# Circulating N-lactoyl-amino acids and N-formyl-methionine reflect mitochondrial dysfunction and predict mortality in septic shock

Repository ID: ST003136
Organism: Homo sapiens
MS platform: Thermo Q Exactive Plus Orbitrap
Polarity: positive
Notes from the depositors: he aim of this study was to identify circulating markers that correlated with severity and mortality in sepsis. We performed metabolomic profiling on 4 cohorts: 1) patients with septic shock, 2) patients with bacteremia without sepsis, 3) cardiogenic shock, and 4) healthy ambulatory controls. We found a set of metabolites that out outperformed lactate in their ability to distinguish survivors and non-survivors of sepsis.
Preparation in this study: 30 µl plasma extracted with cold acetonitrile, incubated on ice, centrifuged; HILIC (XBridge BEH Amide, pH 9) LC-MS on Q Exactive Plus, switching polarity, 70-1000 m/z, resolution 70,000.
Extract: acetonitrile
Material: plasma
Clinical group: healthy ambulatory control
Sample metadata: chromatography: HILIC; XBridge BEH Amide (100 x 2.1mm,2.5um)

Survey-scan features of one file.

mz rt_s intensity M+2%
128.953 745 3.7e5 -
276.921 745 4.2e4 -
214.032 758 1.0e5 -
122.081 770 7.1e5 -
88.076 770 6.5e5 -
368.999 770 7.8e4 -
209.073 785 4.3e4 -
119.086 793 1.8e5 -
122.081 794 7.6e5 -
203.053 794 1.6e5 -
198.943 794 1.4e5 -
114.066 794 1.4e5 -
288.196 794 3.7e4 -
154.061 794 3.6e4 -
84.044 801 4.9e5 -
81.070 801 5.0e4 -
176.961 807 1.4e5 -
215.016 808 2.9e5 -
214.090 810 2.5e5 -
347.017 810 1.8e5 -
114.066 810 1.2e5 -
137.133 810 5.0e4 -
127.039 810 3.6e4 -
88.039 811 7.1e4 -
210.061 811 4.7e4 -
122.081 815 8.5e5 -
135.080 815 1.9e5 -
114.066 815 1.2e5 -
230.990 815 4.0e4 -
224.965 828 7.7e4 -
290.906 828 6.3e4 -
155.974 829 2.2e5 -
173.985 835 6.8e4 -
197.001 835 6.0e4 -
113.060 836 4.7e4 -
99.044 836 4.5e4 -
76.039 836 4.1e4 -
74.060 841 2.3e5 -
88.058 841 2.0e5 -
124.039 841 1.1e5 -
115.050 841 8.4e4 -
108.044 841 6.7e4 -
168.998 841 5.7e4 -
106.068 841 5.3e4 -
85.028 841 4.7e4 -
145.050 841 4.2e4 -
286.968 841 3.9e4 -
208.991 843 7.8e5 7
84.044 843 5.1e5 -
161.024 843 1.9e5 -
90.091 843 1.5e5 -
100.039 843 1.0e5 -
209.990 843 7.4e4 -
240.998 843 5.8e4 -
101.060 843 4.5e4 -
316.979 843 4.4e4 -
79.021 843 3.9e4 -
239.001 844 9.4e5 -
104.071 844 2.8e5 -
254.975 844 2.4e5 -
263.056 844 1.2e5 -
126.055 844 1.0e5 -
274.932 844 9.8e4 -
240.000 844 8.5e4 -
136.076 844 8.1e4 -
174.972 844 6.8e4 -
501.199 844 4.7e4 -
139.050 844 4.1e4 -
97.065 844 4.0e4 -
318.939 845 1.7e5 -
313.983 845 1.4e5 10
131.118 845 8.4e4 -
122.060 845 8.0e4 -
247.040 845 4.0e4 -
199.009 848 8.5e4 -
317.172 848 6.0e4 -
127.075 848 4.7e4 -
191.073 849 1.5e5 -
295.190 849 1.1e5 -
330.098 849 5.4e4 -
167.037 849 5.3e4 -
317.084 849 3.6e4 -
189.058 851 1.5e5 -
165.021 851 8.2e4 -
250.988 851 5.3e4 -
245.024 851 4.2e4 -
194.118 852 3.3e5 -
229.050 852 3.0e5 -
231.066 852 2.3e5 -
134.118 852 1.0e5 -
430.161 852 9.5e4 -
243.134 852 8.1e4 -
364.142 852 6.1e4 -
263.038 852 5.9e4 -
261.076 852 5.8e4 -
382.200 852 5.7e4 -
334.137 852 5.2e4 -
338.163 852 5.1e4 -
409.200 852 4.9e4 -
346.131 852 4.4e4 -
317.942 852 4.0e4 -
271.227 852 3.7e4 -
312.987 852 3.6e4 -
100.051 852 3.6e4 -
299.258 853 7.2e4 -
172.097 853 7.2e4 -
259.061 853 6.4e4 -
185.081 853 6.1e4 -
457.161 853 4.1e4 -
197.988 853 3.6e4 -
217.107 855 1.1e5 -
155.070 855 7.3e4 -
155.107 855 4.0e4 -
202.107 855 4.0e4 -
172.133 856 1.2e5 -
126.066 856 8.2e4 -
288.004 856 6.4e4 -
109.101 856 6.3e4 -
108.056 856 5.9e4 -
223.064 856 5.1e4 -
186.149 856 4.5e4 -
223.045 856 4.1e4 -
192.088 856 4.1e4 -
120.056 857 2.1e5 -
339.264 857 1.7e5 -
122.071 857 1.6e5 -
281.048 857 1.5e5 -
316.188 857 1.4e5 -
329.005 857 1.3e5 -
327.008 857 1.2e5 -
136.062 857 9.8e4 -
200.165 857 7.9e4 -
143.118 857 6.7e4 -
137.071 857 6.7e4 -
353.027 857 6.0e4 -
294.206 857 5.8e4 -
220.133 857 5.4e4 -
173.082 857 5.0e4 -
135.067 857 4.7e4 -
95.086 857 4.6e4 -
332.162 857 4.5e4 -
331.002 857 4.2e4 -
214.180 858 8.1e4 -
399.250 858 6.6e4 -
199.169 858 4.1e4 -
163.075 858 3.9e4 -
98.984 858 3.8e4 -
228.196 860 1.9e5 -
279.159 860 1.5e5 -
205.086 860 1.1e5 -
134.071 860 9.3e4 -
174.078 860 7.7e4 -
432.238 860 6.0e4 -
149.082 860 5.3e4 -
473.265 860 4.5e4 -
158.154 860 4.1e4 -
149.023 861 4.0e5 -
91.054 861 1.7e5 -
415.211 861 1.1e5 -
258.243 861 5.0e4 -
358.201 861 4.4e4 -
290.269 862 5.9e5 -
313.143 862 3.6e5 -
262.238 862 8.7e4 -
288.253 862 7.8e4 -
118.086 864 8.0e5 -
256.263 864 8.0e4 -
282.279 864 6.1e4 -
318.300 864 5.3e4 -
758.569 865 5.2e4 -
297.022 865 4.5e4 -
125.107 866 1.1e5 -
258.279 869 9.3e4 -
156.138 869 4.6e4 -
172.170 869 3.9e4 -
122.096 870 6.9e5 -
142.123 870 1.0e5 -
111.092 870 6.9e4 -
382.877 870 4.1e4 -
302.940 870 3.6e4 -
337.049 872 5.5e4 -
361.019 872 4.6e4 -
304.899 872 4.6e4 -
274.274 873 7.0e4 -
278.903 873 5.4e4 -
246.243 874 1.6e5 -
218.211 877 4.1e4 -
315.067 878 1.0e5 -
139.123 878 7.3e4 -
339.038 879 1.1e5 -
304.300 881 1.7e5 -
346.310 881 8.3e4 -
348.326 882 8.3e4 -
219.174 882 4.0e4 -
230.248 885 3.4e5 -
396.916 885 7.0e4 -
270.279 885 3.7e4 -
88.076 886 9.3e5 -
202.216 889 1.2e5 -
75.055 890 5.0e5 -
